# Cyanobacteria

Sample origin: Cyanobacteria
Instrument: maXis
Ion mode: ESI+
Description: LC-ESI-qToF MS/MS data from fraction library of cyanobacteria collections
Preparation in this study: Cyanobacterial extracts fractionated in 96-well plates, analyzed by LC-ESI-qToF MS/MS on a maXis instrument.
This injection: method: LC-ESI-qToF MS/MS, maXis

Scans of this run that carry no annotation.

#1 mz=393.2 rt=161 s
Ion m/z  Relative (%)
393.2  100
149.0  18
327.1  10
158.9  9
60.3  9
215.9  8
313.2  8
226.0  8
297.4  8
269.0  8
270.1  8
284.0  8
340.1  8
148.9  7
289.5  7
286.4  7
318.1  7
333.0  7

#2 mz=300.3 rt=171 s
Ion m/z  Relative (%)
300.3  100
140.1  12
241.0  12
163.0  10
300.6  7
243.0  7
259.6  6
134.1  5
227.2  5
266.1  5
207.7  5
224.4  5
263.7  5
265.1  5
257.3  5
259.9  5
277.1  5
269.1  4

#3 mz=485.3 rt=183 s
Ion m/z  Relative (%)
466.3  100
412.3  77
448.3  67
430.3  56
467.3  54
183.1  52
289.1  44
157.0  43
413.3  43
470.3  42
267.1  37
310.6  36
374.1  36
429.2  36
272.2  34
376.3  34
273.0  34
350.7  34

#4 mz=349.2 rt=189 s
Ion m/z  Relative (%)
349.2  100
347.2  35
333.2  18
315.2  13
223.1  12
314.1  12
349.1  12
270.6  11
136.3  10
284.1  10
225.2  10
297.6  9
331.2  9
325.7  9
317.1  9
319.5  9
295.1  9
208.1  9

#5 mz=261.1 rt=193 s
Ion m/z  Relative (%)
261.1  100
181.1  20
185.0  11
203.1  10
163.0  10
259.1  9
236.1  9
215.2  9
214.2  8
189.1  8
227.5  8
57.6  8
180.0  8
83.2  7
245.2  7
258.3  7
231.1  7
245.0  7

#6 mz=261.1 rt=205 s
Ion m/z  Relative (%)
261.1  100
259.1  13
261.2  12
259.3  11
261.1  10
229.6  10
203.3  9
179.0  9
261.3  9
198.1  8
98.0  7
167.0  7
212.0  7
212.1  7
218.6  7
246.6  7
145.1  7
180.9  7

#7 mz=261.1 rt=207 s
Ion m/z  Relative (%)
261.1  100
259.3  10
261.2  9
133.1  7
147.1  7
218.9  7
197.0  6
193.1  6
238.1  6
153.0  6
81.5  6
130.1  6
183.1  6
204.6  5
216.9  5
165.6  5
231.6  5
258.4  5

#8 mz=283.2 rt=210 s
Ion m/z  Relative (%)
283.2  100
265.2  11
148.0  9
203.1  8
177.1  8
251.0  8
239.5  8
234.9  7
241.1  7
163.0  7
207.1  7
159.1  7
253.1  7
268.1  7
277.2  7
77.9  6
126.1  6
212.1  6

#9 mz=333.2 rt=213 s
Ion m/z  Relative (%)
333.2  100
315.2  38
316.2  15
333.2  13
317.2  11
213.1  10
331.2  10
224.2  9
191.1  9
249.1  9
154.1  8
161.1  8
214.9  8
196.1  8
241.2  8
293.0  8
159.1  8
270.5  8

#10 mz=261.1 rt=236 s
Ion m/z  Relative (%)
261.1  100
205.1  25
218.9  15
259.3  14
182.0  11
241.2  10
211.0  10
259.1  10
97.1  9
204.6  9
180.0  9
226.9  9
145.6  8
219.9  8
68.6  8
202.0  8
162.9  8
177.0  8

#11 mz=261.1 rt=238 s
Ion m/z  Relative (%)
261.1  100
205.1  20
259.1  14
248.9  11
203.0  11
207.0  11
261.3  11
219.1  10
259.1  10
167.9  9
250.7  9
180.0  9
190.9  9
245.2  9
261.2  9
204.1  8
215.5  8
259.1  8

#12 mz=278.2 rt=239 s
Ion m/z  Relative (%)
278.2  100
242.0  7
98.1  6
240.0  6
140.9  6
236.9  6
259.0  6
107.1  6
278.0  6
193.1  6
131.1  6
113.1  5
151.1  5
122.0  5
276.1  5
229.9  5
220.9  5
221.0  5

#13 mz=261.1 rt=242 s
Ion m/z  Relative (%)
261.1  100
261.2  11
259.1  11
259.1  7
255.8  7
218.1  7
259.3  7
163.0  6
222.1  6
144.1  6
205.1  6
259.1  6
189.2  6
226.1  6
112.8  6
130.1  6
139.0  5
259.3  5

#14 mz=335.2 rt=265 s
Ion m/z  Relative (%)
335.2  100
333.2  39
335.2  21
255.2  18
273.1  13
215.1  13
335.1  13
154.9  12
247.1  12
319.2  12
130.0  11
285.1  11
266.1  11
286.1  11
274.4  11
197.1  10
214.9  10
272.0  10

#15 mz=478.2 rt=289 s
Ion m/z  Relative (%)
478.2  100
476.3  13
351.1  12
250.2  10
392.1  7
352.1  7
369.1  6
410.2  5
417.1  5
329.7  4
394.7  4
222.1  4
428.2  4
406.2  4
300.9  4
357.1  4
395.2  4
154.1  4

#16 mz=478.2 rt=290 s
Ion m/z  Relative (%)
478.2  100
476.3  7
410.2  5
250.2  4
322.7  3
428.2  3
363.3  3
478.4  3
387.2  3
369.9  2
429.2  2
392.2  2
417.0  2
133.1  2
351.1  2
311.1  2
357.1  2
423.4  2

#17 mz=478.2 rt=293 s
Ion m/z  Relative (%)
478.2  100
250.2  5
476.3  3
351.1  3
392.2  2
393.2  2
410.2  2
478.4  2
412.2  2
411.2  2
251.2  2
370.1  2
456.2  1
380.6  1
327.9  1
265.1  1
323.2  1
328.6  1

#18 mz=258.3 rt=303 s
Ion m/z  Relative (%)
258.3  100
256.3  38
258.1  11
188.0  10
197.1  9
218.9  9
133.1  9
177.6  9
256.3  8
135.1  8
239.1  8
109.1  8
232.7  8
227.6  8
105.1  8
189.2  7
239.2  7
149.1  7

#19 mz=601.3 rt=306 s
Ion m/z  Relative (%)
601.3  100
599.4  14
521.4  9
546.2  9
406.1  8
116.0  8
551.4  8
601.4  8
344.0  8
396.0  8
530.5  8
334.1  8
296.2  8
302.2  8
336.1  8
429.1  8
210.2  8
333.0  8

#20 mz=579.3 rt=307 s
Ion m/z  Relative (%)
579.3  100
353.3  69
354.3  18
227.0  11
422.2  11
549.0  10
163.2  10
499.1  10
335.3  10
355.3  10
267.2  10
231.0  9
331.3  9
537.1  9
197.1  9
349.2  9
339.3  9
493.4  8

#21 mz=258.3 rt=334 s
Ion m/z  Relative (%)
258.3  100
256.3  7
109.1  5
258.4  5
164.1  4
214.9  4
233.6  4
211.2  4
120.1  4
133.1  4
239.1  4
194.1  4
258.1  4
124.9  4
236.6  4
191.9  3
207.2  3
221.0  3

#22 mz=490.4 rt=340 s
Ion m/z  Relative (%)
490.4  100
406.2  30
424.2  19
426.2  15
442.2  15
407.2  14
365.1  13
259.3  12
419.2  12
425.2  12
383.2  11
271.1  11
367.5  11
132.1  10
480.3  10
297.8  10
406.3  10
318.9  10

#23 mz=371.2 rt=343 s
Ion m/z  Relative (%)
371.2  100
338.3  12
327.2  10
328.2  7
292.3  4
362.7  4
353.3  4
294.0  4
115.1  4
47.9  4
132.1  4
273.2  4
92.1  4
324.3  3
369.3  3
214.9  3
340.2  3
346.2  3

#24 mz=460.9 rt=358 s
Ion m/z  Relative (%)
460.9  100
256.0  67
458.9  63
399.2  59
257.9  41
339.2  23
459.3  19
184.0  18
133.0  15
459.2  14
311.2  13
222.0  12
277.0  12
424.9  12
426.9  11
400.2  11
259.0  10
273.0  10

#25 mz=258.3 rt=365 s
Ion m/z  Relative (%)
258.3  100
256.3  7
256.3  7
151.7  4
52.1  4
240.1  3
258.0  3
206.5  3
144.1  3
173.1  3
131.1  3
225.7  3
212.4  3
171.2  3
180.0  3
79.5  3
147.1  3
234.9  3

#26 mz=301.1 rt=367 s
Ion m/z  Relative (%)
301.1  100
82.5  8
255.6  7
280.2  7
299.1  7
283.2  6
299.3  6
214.9  6
220.9  6
171.1  6
194.9  6
211.9  6
245.1  6
169.0  6
223.1  6
238.9  5
111.7  5
240.1  5

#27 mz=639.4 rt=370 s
Ion m/z  Relative (%)
639.4  100
556.2  14
339.2  13
291.2  13
569.3  12
492.7  11
134.5  11
546.9  11
554.2  11
201.1  11
624.4  10
487.1  10
544.8  10
600.1  10
279.2  10
555.2  10
527.4  9
615.8  9

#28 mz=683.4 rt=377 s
Ion m/z  Relative (%)
683.4  100
556.2  7
643.2  6
557.2  6
683.7  5
680.5  5
614.4  5
314.2  5
512.3  5
359.2  4
494.2  4
386.2  4
635.0  4
496.2  4
313.3  4
410.4  4
495.8  4
495.2  4

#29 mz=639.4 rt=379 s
Ion m/z  Relative (%)
639.4  100
636.5  3
639.3  2
639.2  2
161.0  2
243.1  2
458.8  2
371.2  1
518.9  1
380.7  1
98.9  1
199.1  1
353.0  1
504.9  1
635.5  1
344.1  1
412.2  1
620.3  1

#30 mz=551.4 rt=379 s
Ion m/z  Relative (%)
551.4  100
287.1  7
547.4  6
527.3  6
519.0  5
227.0  5
551.5  5
456.0  5
155.0  5
300.8  5
288.9  4
344.8  4
465.2  4
186.1  4
216.1  4
157.1  4
531.8  4
527.6  4

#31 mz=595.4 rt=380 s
Ion m/z  Relative (%)
595.4  100
595.2  2
129.1  2
454.6  2
469.2  2
509.3  2
529.8  2
347.2  2
183.1  2
199.1  2
215.1  2
288.9  2
287.1  2
592.4  2
157.1  2
243.9  2
199.1  1
385.7  1

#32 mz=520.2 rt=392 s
Ion m/z  Relative (%)
520.2  100
517.4  3
164.1  2
352.3  2
436.2  2
488.5  2
451.2  1
292.3  1
502.2  1
511.7  1
467.7  1
323.1  1
454.2  1
166.1  1
312.6  1
498.5  1
425.0  1
166.0  1

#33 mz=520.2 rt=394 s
Ion m/z  Relative (%)
520.2  100
517.4  1
165.1  1
385.2  1
353.3  1
292.3  1
518.4  1

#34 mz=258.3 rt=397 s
Ion m/z  Relative (%)
258.3  100
258.2  8
256.3  7
258.1  6
123.1  6
245.1  5
140.6  5
180.0  5
194.9  5
175.0  5
107.1  5
138.1  5
185.1  5
229.1  5
133.0  5
220.2  5
256.1  5
215.0  4

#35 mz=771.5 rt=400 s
Ion m/z  Relative (%)
771.5  100
498.9  17
166.1  12
305.9  11
572.3  10
164.9  10
278.9  10
253.0  10
595.6  9
640.8  9
702.1  9
147.1  9
283.2  9
377.7  9
441.3  9
590.9  9
715.1  9
266.0  9

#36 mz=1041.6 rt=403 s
Ion m/z  Relative (%)
1041.6  100
652.7  11
1035.7  11
967.3  11
964.1  10
370.9  10
573.0  10
910.4  10
256.8  9
1041.3  9
970.2  9
983.4  9
611.2  9
347.2  9
637.2  8
678.4  8
948.2  8
626.8  8

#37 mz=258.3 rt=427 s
Ion m/z  Relative (%)
258.3  100
258.2  11
70.7  10
142.6  9
206.9  9
233.5  9
256.3  9
144.0  9
193.8  9
203.1  9
220.2  9
123.1  8
203.1  8
95.1  8
181.1  8
159.1  8
241.9  7
256.3  7

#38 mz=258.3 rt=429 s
Ion m/z  Relative (%)
258.3  100
256.3  13
189.2  10
238.7  10
256.3  9
67.1  9
137.1  8
111.1  7
166.2  7
240.1  7
236.9  6
187.1  6
258.1  6
206.6  6
241.2  6
63.6  6
87.1  6
112.0  6

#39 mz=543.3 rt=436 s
Ion m/z  Relative (%)
543.3  100
541.3  8
543.3  8
480.5  7
489.5  7
477.3  7
481.0  6
498.5  6
539.8  6
146.1  6
256.3  6
480.8  6
336.9  5
491.3  5
540.3  5
502.5  5
384.2  5
372.2  5

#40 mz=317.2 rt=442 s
Ion m/z  Relative (%)
317.2  100
315.2  16
317.1  16
315.2  11
301.1  6
223.5  6
109.1  6
256.9  6
228.3  5
317.3  5
173.0  5
309.4  5
201.9  5
315.1  4
102.1  4
253.1  4
106.1  4
253.3  4

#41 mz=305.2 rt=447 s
Ion m/z  Relative (%)
305.2  100
303.2  25
303.1  14
91.1  9
92.7  8
74.2  8
303.2  8
181.0  8
137.1  8
243.2  8
221.2  7
305.2  7
193.1  7
135.1  6
147.1  6
161.1  6
215.1  6
285.2  6

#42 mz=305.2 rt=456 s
Ion m/z  Relative (%)
305.2  100
303.1  17
295.2  15
267.2  10
125.1  10
100.0  9
132.0  9
283.2  8
132.1  8
305.0  8
263.1  8
234.9  7
305.2  7
131.1  7
267.1  7
219.1  7
303.2  7
264.0  7

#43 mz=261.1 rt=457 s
Ion m/z  Relative (%)
261.1  100
258.3  12
259.1  12
257.1  9
259.1  9
246.1  6
259.3  6
122.5  6
215.9  6
127.1  5
131.9  5
256.3  5
259.1  5
129.8  4
160.0  4
219.1  4
229.0  4
121.1  4

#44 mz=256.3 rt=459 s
Ion m/z  Relative (%)
256.3  100
256.3  5
102.1  4
151.1  4
218.2  4
234.9  4
149.1  4
186.4  4
195.1  4
101.1  3
119.1  3
189.1  3
203.0  3
219.4  3
227.2  3
156.7  3
196.1  3
196.9  3

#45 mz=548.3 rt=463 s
Ion m/z  Relative (%)
548.3  100
479.2  13
545.4  10
246.2  10
546.4  9
461.2  8
546.4  7
480.2  7
275.2  6
95.1  6
317.2  6
546.3  6
293.2  6
500.4  6
249.2  6
392.9  6
479.3  6
482.4  6

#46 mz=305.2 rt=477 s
Ion m/z  Relative (%)
305.2  100
305.2  26
303.1  20
222.9  10
295.9  9
198.9  9
303.2  8
218.9  8
303.1  8
258.1  8
77.0  7
121.0  7
256.6  7
305.1  7
149.0  7
295.2  7
207.0  6
241.2  6

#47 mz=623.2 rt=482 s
Ion m/z  Relative (%)
623.3  100
623.4  20
549.2  18
536.2  16
478.2  12
491.2  12
284.0  11
214.1  10
621.5  10
218.9  10
159.0  9
284.6  9
563.2  9
566.7  9
547.2  9
619.4  9
419.2  9
577.3  9

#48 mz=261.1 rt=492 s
Ion m/z  Relative (%)
261.1  100
259.1  10
259.1  6
259.3  5
167.1  4
177.1  4
222.2  4
244.9  4
183.1  4
180.0  4
245.2  3
261.0  3
256.1  3
172.1  3
214.9  3
259.3  3
224.2  3
192.3  3

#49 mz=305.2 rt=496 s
Ion m/z  Relative (%)
305.2  100
285.2  10
303.1  10
263.9  8
241.4  8
235.1  8
207.1  8
190.0  6
200.0  6
278.9  6
305.1  6
291.0  6
245.0  6
305.2  6
137.1  5
272.9  5
174.1  5
295.2  5

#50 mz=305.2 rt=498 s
Ion m/z  Relative (%)
305.2  100
303.1  11
200.7  8
159.1  8
99.1  8
134.8  7
192.9  7
269.2  7
305.2  6
93.0  6
305.3  6
211.2  6
303.2  6
184.9  5
305.1  5
303.2  5
238.9  5
266.3  5

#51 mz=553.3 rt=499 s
Ion m/z  Relative (%)
553.3  100
551.4  51
551.4  13
290.2  11
189.2  9
128.1  8
431.9  8
553.4  8
520.3  7
171.1  7
214.6  7
225.1  7
550.3  7
123.1  7
239.2  7
352.9  7
453.9  6
287.1  6

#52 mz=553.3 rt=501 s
Ion m/z  Relative (%)
553.3  100
551.4  19
419.2  5
420.2  5
551.3  5
243.1  4
539.1  4
283.2  4
278.2  4
398.2  4
137.1  4
381.3  4
518.3  4
533.3  4
398.1  4
535.9  4
285.1  3
130.0  3

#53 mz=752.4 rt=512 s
Ion m/z  Relative (%)
709.4  100
710.4  75
711.4  57
749.5  18
227.0  18
713.4  17
695.3  15
694.4  15
712.4  13
288.9  12
204.0  12
520.2  11
714.4  11
747.3  11
750.5  11
387.2  11
481.2  11
708.3  10

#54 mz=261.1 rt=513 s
Ion m/z  Relative (%)
261.1  100
259.3  13
259.2  8
259.1  8
259.1  7
105.1  6
72.9  6
244.1  6
73.7  6
143.2  5
213.9  4
183.0  4
91.7  4
180.2  4
201.1  4
221.2  4
55.2  4
170.1  4

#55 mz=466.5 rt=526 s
Ion m/z  Relative (%)
466.5  100
463.3  27
464.3  14
463.8  12
463.4  10
286.2  8
464.4  7
188.6  7
464.8  7
284.2  6
288.9  6
165.1  6
243.1  6
383.5  6
149.1  6
242.3  6
262.9  6
294.7  6

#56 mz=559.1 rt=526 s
Ion m/z  Relative (%)
301.2  100
559.1  30
302.2  17
424.9  10
559.4  10
557.3  9
466.3  9
373.1  8
433.1  8
362.0  8
159.1  8
276.0  8
220.9  8
122.0  7
265.2  7
347.1  7
234.0  7
357.1  7

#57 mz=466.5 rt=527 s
Ion m/z  Relative (%)
466.5  100
463.8  24
464.3  12
464.3  11
463.3  10
464.8  10
436.2  8
463.2  7
410.6  7
239.2  6
311.3  6
419.8  6
426.3  6
464.3  5
214.3  5
201.1  5
400.1  5
427.3  5

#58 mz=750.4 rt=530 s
Ion m/z  Relative (%)
709.4  100
711.4  64
710.4  62
712.4  37
694.4  15
693.4  9
713.4  8
226.9  7
429.3  7
133.1  6
394.2  6
269.1  6
327.9  6
727.4  6
653.3  5
711.3  5
337.2  5
678.4  5

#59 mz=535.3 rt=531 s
Ion m/z  Relative (%)
535.3  100
507.3  11
447.2  10
506.2  6
533.2  6
433.2  4
461.2  4
509.3  4
448.2  3
533.4  3
214.2  3
532.3  3
448.3  3
421.2  2
474.2  2
198.1  2
261.9  2
302.7  2

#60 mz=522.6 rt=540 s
Ion m/z  Relative (%)
522.6  100
519.3  4
522.3  4
385.2  3
522.3  3
519.8  3
197.0  2
442.3  2
369.3  2
177.1  2
456.9  2
211.1  2
270.3  2
371.0  2
503.4  2
520.3  2
165.2  2
286.2  2

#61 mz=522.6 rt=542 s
Ion m/z  Relative (%)
522.6  100
211.2  4
522.3  4
520.4  4
303.0  3
275.2  3
208.9  3
275.3  3
485.8  3
212.2  3
444.3  3
133.0  3
268.3  3
320.9  3
355.2  3
384.1  3
123.1  3
341.3  3

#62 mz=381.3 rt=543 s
Ion m/z  Relative (%)
381.3  100
109.1  14
239.2  13
159.0  8
329.2  8
381.2  8
342.2  7
336.3  7
68.3  6
378.2  6
365.3  6
315.2  6
378.4  6
295.2  6
338.3  6
332.9  6
136.9  6
195.1  6

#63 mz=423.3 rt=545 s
Ion m/z  Relative (%)
423.3  100
288.9  8
423.2  6
421.3  5
124.5  4
247.2  4
227.0  4
381.9  4
132.1  4
144.1  4
224.9  4
245.1  4
337.1  4
381.3  3
159.0  3
257.1  3
382.2  3
218.9  3

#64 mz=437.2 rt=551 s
Ion m/z  Relative (%)
437.2  100
247.0  13
435.2  12
435.3  11
371.2  9
435.2  9
283.3  9
385.8  9
233.2  9
404.2  9
394.1  8
103.0  8
220.9  8
390.8  8
435.3  8
305.0  8
395.0  8
288.9  7

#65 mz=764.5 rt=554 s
Ion m/z  Relative (%)
588.5  100
282.3  41
589.5  37
764.5  24
552.5  21
570.5  21
199.0  15
308.3  15
283.3  14
590.5  13
301.3  12
235.2  12
159.0  11
265.3  10
535.5  10
252.3  10
746.5  9
312.3  9

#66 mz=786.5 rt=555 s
Ion m/z  Relative (%)
786.5  100
610.5  22
611.5  9
612.5  4
652.5  4
784.5  3
340.3  3
784.7  3
784.0  3
439.4  2
783.5  2
184.1  2
514.9  2
747.4  2
130.0  2
642.9  2
369.3  2
246.1  2

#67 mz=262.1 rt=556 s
Ion m/z  Relative (%)
262.1  100
238.1  58
260.3  50
111.1  40
260.1  40
46.3  38
260.1  37
245.0  36
215.1  32
262.2  30

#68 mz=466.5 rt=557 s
Ion m/z  Relative (%)
466.5  100
463.8  20
463.3  10
464.2  8
155.1  5
379.1  5
376.1  5
109.8  5
438.5  5
277.9  4
426.5  4
296.3  4
466.3  4
464.3  4
171.0  4
463.5  4
424.2  4
151.1  4

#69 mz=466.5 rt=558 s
Ion m/z  Relative (%)
466.5  100
463.8  16
463.3  15
227.0  8
464.3  8
385.2  8
111.1  7
283.6  6
48.3  6
464.4  6
378.9  6
242.3  5
399.3  5
466.3  5
429.3  5
262.9  5
270.3  5
412.8  5

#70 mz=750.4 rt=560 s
Ion m/z  Relative (%)
709.4  100
711.4  51
710.4  38
712.4  20
693.3  5
750.4  4
713.4  4
683.4  2
142.9  2
653.3  2
655.3  2
750.5  2
385.2  2
227.0  2
695.3  2
265.2  2
710.3  2
413.0  2

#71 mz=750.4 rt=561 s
Ion m/z  Relative (%)
709.4  100
710.4  59
711.4  55
712.4  25
713.4  6
750.4  5
655.3  4
653.3  3
693.3  3
184.1  3
694.3  3
747.6  2
746.5  2
631.4  2
695.3  2
199.0  2
707.4  2
710.2  2

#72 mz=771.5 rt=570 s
Ion m/z  Relative (%)
771.5  100
226.9  48
430.9  17
498.9  13
135.0  10
701.4  10
439.4  10
292.9  10
237.1  10
664.9  9
750.6  9
352.3  9
414.3  9
432.9  9
515.2  9
184.1  8
190.1  8
362.9  8

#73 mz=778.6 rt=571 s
Ion m/z  Relative (%)
602.5  100
778.6  58
282.3  41
584.5  39
300.3  26
603.5  24
264.3  18
226.9  16
548.5  16
585.5  15
761.6  14
283.3  14
252.3  13
586.5  12
159.0  12
318.3  11
487.1  11
679.4  10

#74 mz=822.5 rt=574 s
Ion m/z  Relative (%)
822.5  100
805.5  10
804.5  9
578.3  9
596.3  8
795.9  7
146.0  6
421.3  6
822.3  6
538.3  6
182.0  5
253.1  5
121.0  5
161.0  5
330.8  5
685.5  5
733.4  5
203.0  5
